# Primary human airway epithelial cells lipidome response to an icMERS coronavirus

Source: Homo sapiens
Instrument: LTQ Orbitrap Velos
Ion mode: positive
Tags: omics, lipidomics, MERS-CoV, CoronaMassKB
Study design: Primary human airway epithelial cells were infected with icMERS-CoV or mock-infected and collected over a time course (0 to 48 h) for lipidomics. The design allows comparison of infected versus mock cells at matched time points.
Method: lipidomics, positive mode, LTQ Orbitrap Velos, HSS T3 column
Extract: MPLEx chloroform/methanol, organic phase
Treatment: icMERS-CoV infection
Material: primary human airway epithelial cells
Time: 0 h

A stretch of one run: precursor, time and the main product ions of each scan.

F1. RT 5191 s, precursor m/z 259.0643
162.1152  100
185.1598  82
199.2545  86
216.2194  41
217.1527  62
229.1277  41
231.1766  38
240.2937  44
241.1826  89
242.1526  67

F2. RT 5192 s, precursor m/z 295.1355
156.1906  11
178.1821  9
181.2290  28
196.2534  33
235.2533  24
237.1234  14
238.2373  100
252.2484  12
253.2317  11
278.3416  33

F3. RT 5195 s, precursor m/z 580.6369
301.2429  7
302.2677  8
495.3024  11
520.5524  13
521.4160  6
522.3516  8
523.2529  5
562.7144  100
563.7455  60
571.8942  10

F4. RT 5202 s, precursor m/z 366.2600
154.1184  17
306.3229  46
307.1264  16
308.2509  29
320.3227  12
323.1548  10
324.2638  21
331.2364  19
348.2032  100
349.2017  54

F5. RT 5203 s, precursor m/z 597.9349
255.2048  39
466.3396  18
513.2244  86
537.7605  59
538.6121  29
562.7534  18
565.0658  36
579.5389  100
580.6093  89
581.5425  76

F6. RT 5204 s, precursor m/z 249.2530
118.1224  36
132.1380  100
192.1374  1
232.1683  1

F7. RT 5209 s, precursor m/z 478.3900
167.9930  4
263.9009  17
281.9115  9
304.9037  14
322.9140  42
359.8421  6
360.8380  65
418.8527  13
419.8516  100
437.8631  4

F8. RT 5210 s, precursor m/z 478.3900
393.1790  39
418.3330  27
419.2273  14
420.2489  26
421.3273  23
434.0858  12
459.5343  18
460.4138  100
461.5059  69
470.0201  14

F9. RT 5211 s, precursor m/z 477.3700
346.1990  9
391.9586  19
393.2762  9
403.2116  11
415.3070  9
417.2794  24
419.3352  21
459.3880  100
460.3285  85
461.4720  11

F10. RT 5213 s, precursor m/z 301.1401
171.1092  23
173.1973  21
241.2697  74
243.1738  20
245.2362  27
255.2329  32
259.2790  48
273.2671  17
283.1846  100
284.1992  31

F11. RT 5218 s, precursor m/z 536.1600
149.0445  52
167.0549  21
281.0504  51
299.0609  100
320.9184  17
344.9755  25
359.0274  16
415.0354  35
417.8559  53
476.8687  36

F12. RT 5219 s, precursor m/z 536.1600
281.0739  24
415.1429  1
417.9523  2
475.8782  3
476.8731  5
477.9903  2
503.1975  39
517.7693  5
519.1987  100
520.2028  2

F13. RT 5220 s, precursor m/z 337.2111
179.1626  24
249.2325  9
253.1428  13
277.2838  47
279.2550  27
293.2599  14
295.2810  14
301.3444  8
319.2928  100
320.3131  12

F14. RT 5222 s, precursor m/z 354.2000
103.0671  100
118.1031  58
175.0807  66
294.2382  2
295.1961  2
335.3319  2
336.3615  5
337.2365  32

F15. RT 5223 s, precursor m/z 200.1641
92.0625  6
99.8851  8
104.1311  7
139.1228  100
140.1260  70
143.8108  7
152.1949  9
193.2413  8

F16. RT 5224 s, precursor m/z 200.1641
114.0514  1
124.1436  1
139.1151  19
140.0835  29
141.0976  3
142.1824  4
143.1639  1
158.0879  100
182.1284  6
183.1353  2

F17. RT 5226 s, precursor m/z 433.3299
98.9840  100
119.0428  3
123.0421  4
135.0678  3
149.0228  13
154.1195  5
208.9517  4
210.9490  6
343.1852  3
406.3300  3

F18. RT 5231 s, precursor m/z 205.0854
104.0688  19
107.1228  7
132.0848  7
146.8529  28
149.1441  100
163.0337  100
163.9643  36
177.1206  9
187.2299  50
188.0574  30

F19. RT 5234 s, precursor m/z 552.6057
296.3388  52
297.3042  16
313.2631  21
467.1554  10
492.4488  9
493.4407  8
496.3790  19
517.6057  8
534.6609  100
535.6130  69

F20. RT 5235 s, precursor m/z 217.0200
114.1399  5
131.1521  6
155.0240  6
157.0437  100
157.9407  28
173.1268  10
175.2061  6
175.9829  24
181.1805  6
199.1540  12

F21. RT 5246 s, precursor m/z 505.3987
174.1319  14
420.2003  22
445.4419  13
447.2553  40
461.4635  20
463.4418  18
469.2625  16
487.4273  100
488.3407  23
497.0532  26

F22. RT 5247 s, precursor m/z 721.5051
184.0730  100
185.0762  7
191.1593  6
246.0626  6
342.8309  5
357.0868  5
359.6671  5
409.8300  6
469.1981  8
470.7947  6

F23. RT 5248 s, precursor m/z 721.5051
184.0662  30
595.3879  96
597.4485  30
606.6341  30
661.3522  43
662.2740  49
663.3699  37
702.9525  32
703.8032  100
704.7219  38

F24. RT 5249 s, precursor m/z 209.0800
110.0648  4
148.9655  90
151.1529  7
152.1507  12
153.1241  5
163.1202  5
166.9928  54
181.1464  5
191.0203  100
192.0736  7

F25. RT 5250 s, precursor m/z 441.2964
129.1259  15
185.1252  20
315.1757  16
357.2554  32
381.3269  31
383.3494  12
399.3618  12
423.4887  100
424.5109  35
432.6939  16

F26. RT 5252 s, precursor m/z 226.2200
86.0465  18
100.1122  18
150.0576  16
166.0544  100
167.1502  79
183.1562  12
184.1401  21
185.0289  16
208.1454  86
209.1435  36

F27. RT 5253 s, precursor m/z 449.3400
115.0229  74
119.1437  75
136.1436  78
141.9863  85
150.0257  100
191.0268  72
313.3320  77
392.1417  96
410.9350  78
420.2065  87

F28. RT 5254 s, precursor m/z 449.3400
141.0951  23
289.2094  20
290.1909  27
291.1136  31
389.3352  45
390.3137  23
391.1780  33
413.2653  19
431.3866  100
432.3609  30

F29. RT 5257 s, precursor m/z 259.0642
147.0397  21
185.1541  100
199.1678  67
201.1786  18
202.1932  45
203.1856  22
217.1596  85
229.2021  55
231.2539  25
241.2880  87

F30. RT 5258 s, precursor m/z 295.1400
155.0750  9
181.1810  21
209.2318  12
235.0938  14
237.2419  26
238.2177  89
253.1436  12
259.3192  12
277.2500  100
278.2899  43

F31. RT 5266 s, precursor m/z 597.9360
325.2339  19
513.0937  51
537.6167  40
538.8895  57
539.9289  19
552.2888  19
561.5432  28
579.5690  100
580.6666  78
581.6815  92

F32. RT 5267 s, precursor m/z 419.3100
85.0941  19
127.0661  58
148.9652  20
274.3183  12
275.1545  100
293.2155  35
359.2515  8
361.1786  11
401.3049  25
402.3615  7

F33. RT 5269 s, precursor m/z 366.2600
132.0757  14
267.1292  14
281.1342  17
303.2616  15
306.2760  43
308.1366  19
309.0181  19
324.1725  28
348.3776  100
349.3226  56

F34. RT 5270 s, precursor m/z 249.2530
118.1225  37
132.1381  100
192.1379  2

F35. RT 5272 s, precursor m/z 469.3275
213.1268  23
329.2622  43
385.1848  16
408.4396  15
409.3513  39
411.2444  23
427.4406  33
451.3960  100
452.4220  55
460.8674  13

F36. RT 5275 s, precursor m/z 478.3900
167.9931  4
263.9008  16
281.9106  10
304.9032  18
322.9138  39
359.8400  5
360.8379  62
418.8549  14
419.8515  100
437.8589  4

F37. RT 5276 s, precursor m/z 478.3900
393.1525  52
415.2437  37
418.2309  37
419.1898  28
420.1317  43
421.1955  25
443.2413  27
459.5398  25
460.4016  89
461.4031  100

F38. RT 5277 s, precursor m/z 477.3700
329.1956  12
392.1922  14
417.2378  31
418.1822  15
419.3289  33
435.3861  15
441.2452  13
442.3958  14
459.4085  100
460.4260  98

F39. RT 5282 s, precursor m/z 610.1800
149.0446  16
221.0840  27
239.0944  17
281.0508  11
285.0091  29
299.0611  21
355.0694  100
400.9841  10
415.0355  9
418.9943  9

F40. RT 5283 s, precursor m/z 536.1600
149.0446  56
167.0552  22
281.0506  53
299.0612  100
320.9186  15
344.9759  30
359.0276  17
415.0356  31
417.8562  51
476.8693  24

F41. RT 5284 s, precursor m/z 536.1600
281.0963  28
418.0073  2
476.0001  3
476.9557  5
478.0840  3
503.1873  41
517.7570  4
519.1679  100
519.7687  4
527.1202  1

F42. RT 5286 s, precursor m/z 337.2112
179.1408  18
243.2024  6
253.0919  10
277.2725  18
278.1551  10
280.3403  13
295.2333  18
309.2786  11
319.2596  100
320.2952  14

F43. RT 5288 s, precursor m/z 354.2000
103.0638  100
118.1330  60
119.1445  1
175.1107  62
294.3125  2
296.3195  1
335.4081  2
337.3022  32

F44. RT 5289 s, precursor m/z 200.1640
113.9907  2
124.0704  1
139.1346  12
140.1226  24
141.1305  2
142.1342  3
158.1727  100
182.1996  6

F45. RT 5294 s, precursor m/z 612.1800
149.0444  23
221.0838  26
239.0939  20
285.0084  30
287.0058  21
299.0606  20
301.0569  15
355.0692  59
356.0705  38
357.0665  100

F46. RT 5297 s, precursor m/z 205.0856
105.1233  14
134.1195  6
144.1554  6
146.9547  20
149.0326  81
158.9718  10
163.0221  100
164.0238  37
187.2223  24
188.1258  40

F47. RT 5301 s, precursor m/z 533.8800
347.1750  15
415.9835  20
449.3603  35
459.3552  15
473.5225  24
474.7177  45
475.5790  37
515.5632  100
516.5236  73
517.4839  35

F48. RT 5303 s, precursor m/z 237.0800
116.9680  35
134.9785  4
152.9890  1
195.0359  100
237.0828  13

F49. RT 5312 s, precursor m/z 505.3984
283.1270  15
355.3038  12
420.1304  15
445.4676  61
447.3680  36
461.4460  17
487.5042  100
488.3643  37
489.4018  13
497.0153  25

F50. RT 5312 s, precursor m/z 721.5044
119.1417  5
149.0176  5
177.7962  5
184.0728  100
185.0753  7
265.1897  5
349.2141  5
450.6625  5
583.6119  5
595.3333  9

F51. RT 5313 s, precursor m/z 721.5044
595.4730  65
606.8718  39
637.2936  22
661.3773  83
662.1680  23
663.3942  25
685.8153  22
702.8408  51
703.8741  100
704.7334  52

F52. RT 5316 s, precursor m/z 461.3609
141.1463  57
155.1146  35
289.1181  85
303.2746  48
307.3184  23
321.1979  30
401.0504  24
403.2728  52
443.3689  100
444.3855  28

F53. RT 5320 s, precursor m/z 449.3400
290.1655  21
291.2065  18
389.3486  13
390.2879  11
391.1775  14
405.3307  9
407.1756  7
413.4511  9
431.3172  100
432.2132  20

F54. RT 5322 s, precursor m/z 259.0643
162.1110  46
185.2236  48
198.1815  28
199.1931  74
200.1494  15
202.2021  19
216.1245  12
217.1553  39
241.1238  100
242.1383  32

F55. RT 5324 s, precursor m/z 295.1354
180.2106  21
183.1934  11
196.2144  22
207.1802  8
237.2642  20
238.3000  100
249.2325  7
253.1539  11
277.2845  69
278.3223  43

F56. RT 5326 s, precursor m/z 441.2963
185.0760  22
315.2321  30
356.0553  21
357.1633  23
381.3483  56
383.3077  15
399.3243  21
423.3384  100
424.2296  29
433.0678  15

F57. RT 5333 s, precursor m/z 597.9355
369.2960  19
511.8825  16
513.1118  56
537.8021  51
538.5861  41
540.4022  26
555.5280  24
579.5358  79
580.7122  100
581.6176  82

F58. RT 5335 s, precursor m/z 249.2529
118.1225  36
132.1381  100
192.1381  2

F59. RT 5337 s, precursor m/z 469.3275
213.1351  24
329.1650  40
384.2469  19
385.2263  24
409.3117  47
411.2918  13
427.3992  13
451.4814  100
452.3727  57
460.7341  13

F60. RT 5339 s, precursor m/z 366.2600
154.0618  26
306.2644  41
307.2843  14
308.2426  25
309.2120  18
323.3243  14
324.2259  12
330.3613  15
348.3556  100
349.2431  35

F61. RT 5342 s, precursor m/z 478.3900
167.9932  3
263.9014  3
304.9031  16
322.9139  31
360.8375  30
418.8546  12
419.8513  100
436.8574  3
437.8658  3
478.3867  6

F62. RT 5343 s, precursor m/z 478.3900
360.8478  38
393.2323  36
418.2938  55
419.1698  37
420.2035  65
421.3193  34
459.4478  45
460.5480  100
461.3579  74
469.2503  24

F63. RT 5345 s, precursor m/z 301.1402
173.1852  12
217.2273  14
227.0013  17
240.3044  35
241.1833  39
242.1063  16
244.2206  18
245.1048  21
255.1873  28
283.1923  100

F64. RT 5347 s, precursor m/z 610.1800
149.0444  17
221.0838  26
239.0944  17
281.0502  12
285.0088  31
299.0608  23
355.0690  100
400.9835  9
415.0349  10
418.9944  9

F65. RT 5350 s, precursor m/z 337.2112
179.2257  32
235.2124  9
251.2240  7
252.2550  17
277.1110  27
279.1421  20
295.2004  10
309.0347  6
319.3008  100
320.2822  11

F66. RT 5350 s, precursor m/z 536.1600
149.0446  38
167.0551  16
281.0505  53
299.0611  100
320.9189  15
359.0275  15
415.0357  51
417.8561  41
476.7572  14
476.8692  85

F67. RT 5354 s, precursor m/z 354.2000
103.0509  100
118.1045  63
119.0937  2
175.0872  62
175.8230  2
294.2519  2
296.2548  2
335.2823  2
336.3330  8
337.2732  31

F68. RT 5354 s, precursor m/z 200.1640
116.1063  8
139.1227  100
140.1258  78

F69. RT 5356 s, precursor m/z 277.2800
132.1577  45
146.1588  100
146.9339  5
203.1552  2
217.2215  3
219.1779  2
221.2817  1
235.2209  1
259.3181  11

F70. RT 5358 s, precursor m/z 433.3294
98.9840  100
106.9089  3
141.0380  3
149.0230  12
154.1203  5
196.9800  3
197.0771  3
210.9491  6
238.9989  4
392.8482  3

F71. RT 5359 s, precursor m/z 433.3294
127.1432  53
141.1806  64
275.1509  100
289.1646  83
293.1838  30
320.9824  80
322.9480  74
373.0841  33
415.3978  82
416.3538  81

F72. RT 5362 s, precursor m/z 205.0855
104.1278  10
145.1765  22
147.0438  23
149.0689  61
163.0238  100
164.0996  23
169.1779  8
177.1425  9
187.2361  54
188.0079  27

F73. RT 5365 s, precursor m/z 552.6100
313.2875  23
467.3899  6
491.8135  5
492.4897  6
493.5187  5
494.3745  8
495.4223  11
496.4413  18
534.6584  100
535.6180  74

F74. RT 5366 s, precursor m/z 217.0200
155.0786  9
156.1254  3
157.1559  100
158.0871  18
172.1041  3
173.0505  12
176.0355  23
185.0997  4
189.0529  3
199.1797  22

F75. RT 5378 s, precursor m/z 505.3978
221.0924  20
283.1536  13
343.2467  11
420.2133  19
445.4080  38
447.2547  38
463.1566  12
487.4318  100
488.4728  35
497.0132  58

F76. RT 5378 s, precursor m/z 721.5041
106.9037  7
123.1000  5
174.8177  5
184.0730  100
185.0752  9
247.7520  5
252.2760  5
304.1504  5
469.1929  8
595.3580  7

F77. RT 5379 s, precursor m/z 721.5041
463.4612  35
465.4861  26
595.5059  48
606.9730  29
637.2850  27
661.5593  38
662.6237  29
663.6472  28
702.8091  46
703.6782  100

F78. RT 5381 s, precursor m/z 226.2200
100.0631  19
140.1822  13
141.1194  14
150.1516  16
166.0673  91
167.1567  92
184.1275  27
207.2197  15
208.1417  100
209.1054  39

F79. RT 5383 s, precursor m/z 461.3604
141.1591  50
155.1308  40
289.0852  85
303.0701  53
307.2290  29
321.2191  47
401.2849  37
403.2343  66
443.3124  100
444.2995  25

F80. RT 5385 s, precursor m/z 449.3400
289.2585  22
290.2104  23
291.2483  28
389.2923  48
390.2614  16
391.2900  35
403.4229  16
431.3990  100
432.4351  44
433.2917  17

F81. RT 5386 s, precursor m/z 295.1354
140.1202  19
180.2277  19
181.2302  19
195.1961  16
196.1672  18
235.0574  23
237.1865  19
253.2438  14
277.2501  100
278.2620  31

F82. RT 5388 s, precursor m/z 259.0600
162.1242  86
185.1599  77
198.2518  73
199.2146  100
200.1093  44
202.2025  36
217.1707  76
229.2308  44
231.2357  61
241.2904  71

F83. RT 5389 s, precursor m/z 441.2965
185.1259  21
315.2300  23
357.1057  24
363.3456  11
381.2724  75
382.1072  11
383.3534  22
399.3355  17
423.2454  100
424.2165  37

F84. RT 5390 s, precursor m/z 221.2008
118.1471  89
124.0876  38
138.1765  100
151.1649  15
161.1265  27
162.1406  11
163.1411  16
178.1985  48
203.2263  56
204.2363  24

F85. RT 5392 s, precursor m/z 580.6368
301.0853  10
302.2063  10
352.4258  7
496.1655  8
520.4080  9
521.4422  8
523.3164  9
545.5189  5
562.6995  100
563.6964  67

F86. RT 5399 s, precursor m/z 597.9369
330.1472  12
351.2655  14
513.1332  36
537.8572  71
538.6866  23
540.2717  22
562.1654  21
579.5853  56
580.4390  100
581.5515  84

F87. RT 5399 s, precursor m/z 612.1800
149.0446  23
221.0839  28
239.0948  17
285.0086  29
287.0064  21
299.0607  18
301.0580  15
355.0692  67
356.0692  39
357.0666  100

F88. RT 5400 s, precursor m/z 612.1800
280.9426  6
355.0364  56
356.0800  38
357.0693  100
373.1348  5
527.1931  15
579.2311  10
593.7803  10
594.8494  15
595.6276  12
